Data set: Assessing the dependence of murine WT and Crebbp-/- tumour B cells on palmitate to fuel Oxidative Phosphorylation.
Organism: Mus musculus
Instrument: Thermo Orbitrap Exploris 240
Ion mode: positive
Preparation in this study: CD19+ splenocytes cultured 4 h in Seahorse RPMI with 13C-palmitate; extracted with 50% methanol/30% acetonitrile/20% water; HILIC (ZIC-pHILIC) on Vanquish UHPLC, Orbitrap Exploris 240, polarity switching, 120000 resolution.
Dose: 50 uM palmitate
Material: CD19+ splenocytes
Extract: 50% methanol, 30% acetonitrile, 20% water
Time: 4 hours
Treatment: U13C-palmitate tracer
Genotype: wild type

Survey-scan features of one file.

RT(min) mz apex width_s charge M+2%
15.23 250.178 6.3e4 12 - -
15.24 252.026 1.3e5 13 - -
15.24 128.974 1.2e5 5 - -
15.24 128.963 8.2e4 5 - -
15.24 517.865 7.5e4 6 - -
15.24 261.121 6.0e4 17 - -
15.24 750.305 5.7e4 7 - -
15.26 140.971 6.9e4 15 - -
15.26 197.115 6.6e4 6 - -
15.27 332.869 5.2e4 6 - -
15.29 194.084 1.9e5 5 - -
15.29 81.045 1.1e5 86 - -
15.29 206.943 7.6e4 8 - -
15.30 144.927 3.2e5 5 - -
15.30 263.146 4.7e4 12 - -
15.33 96.957 5.1e4 15 - -
15.33 100.074 4.8e4 7 - -
15.36 406.203 5.3e4 14 - -
15.38 766.808 1.0e5 6 - -
15.38 212.087 9.6e4 24 - -
15.38 735.808 9.1e4 5 - -
15.38 808.799 8.8e4 5 - -
15.38 724.817 7.8e4 5 - -
15.38 850.790 7.1e4 7 - -
15.38 788.789 5.0e4 8 - -
15.38 746.799 4.6e4 5 - -
15.39 819.790 1.0e5 6 - -
15.39 692.786 8.7e4 7 - -
15.39 777.799 8.1e4 7 - -
15.39 693.817 7.8e4 5 - -
15.39 861.782 6.5e4 5 - -
15.39 682.826 6.2e4 4 - -
15.39 704.808 5.2e4 5 - -
15.39 892.782 5.2e4 5 - -
15.39 316.189 5.0e4 9 - -
15.39 830.781 4.6e4 6 - -
15.41 462.821 2.2e5 7 - -
15.41 670.804 1.5e5 6 - -
15.41 732.804 1.5e5 6 - -
15.41 586.821 1.2e5 7 - -
15.41 816.787 1.2e5 7 1 -
15.41 524.821 1.1e5 7 - -
15.41 568.785 9.3e4 6 - -
15.41 630.786 7.9e4 6 - -
15.41 838.768 7.4e4 6 - -
15.41 754.786 7.3e4 7 - -
15.41 714.769 6.3e4 6 - -
15.41 785.786 5.6e4 5 - -
15.41 827.778 5.3e4 5 - -
15.41 858.777 5.2e4 4 - -
15.41 652.768 4.7e4 7 - -
15.43 356.856 4.9e5 7 - -
15.43 396.849 3.1e5 7 - -
15.43 418.857 2.0e5 7 - -
15.43 542.857 1.7e5 8 - -
15.43 440.838 1.6e5 7 - -
15.43 502.839 1.6e5 7 - -
15.43 648.822 1.4e5 7 - -
15.43 480.857 1.3e5 6 - -
15.43 564.839 1.3e5 7 - -
15.43 268.902 1.1e5 8 - -
15.43 502.813 1.0e5 7 - -
15.43 396.875 9.5e4 9 - -
15.43 608.804 8.2e4 7 - -
15.43 770.760 8.2e4 5 - -
15.43 546.803 7.7e4 6 - -
15.43 710.822 6.8e4 7 - -
15.43 626.840 5.8e4 7 - -
15.44 290.884 9.8e5 7 1 7
15.44 184.920 9.8e5 9 - -
15.44 200.894 5.2e5 4 - -
15.44 334.874 3.6e5 8 - -
15.44 664.796 1.2e5 7 - -
15.44 478.794 1.2e5 7 - -
15.44 312.892 1.1e5 9 - -
15.44 602.795 9.9e4 5 - -
15.44 686.778 9.3e4 6 - -
15.44 748.778 9.3e4 6 - -
15.44 224.912 8.7e4 8 - -
15.44 832.760 8.2e4 5 - -
15.44 540.795 7.9e4 6 - -
15.44 584.759 7.0e4 6 - -
15.44 186.918 6.8e4 10 - -
15.44 710.221 5.8e4 7 - -
15.44 642.814 5.7e4 7 - -
15.44 726.796 5.3e4 6 - -
15.44 708.760 5.2e4 5 - -
15.44 358.854 4.8e4 7 - -
15.46 372.830 3.0e5 7 - -
15.46 412.823 1.9e5 6 - -
15.46 558.831 1.3e5 8 - -
15.46 434.830 1.3e5 7 - -
15.46 580.813 1.2e5 6 - -
15.46 456.812 1.1e5 6 - -
15.46 518.813 1.0e5 6 - -
15.46 518.787 6.8e4 5 - -
15.46 848.734 6.1e4 4 - -
15.46 624.777 6.1e4 6 - -
15.46 786.734 5.6e4 4 - -
15.46 724.734 5.3e4 5 - -
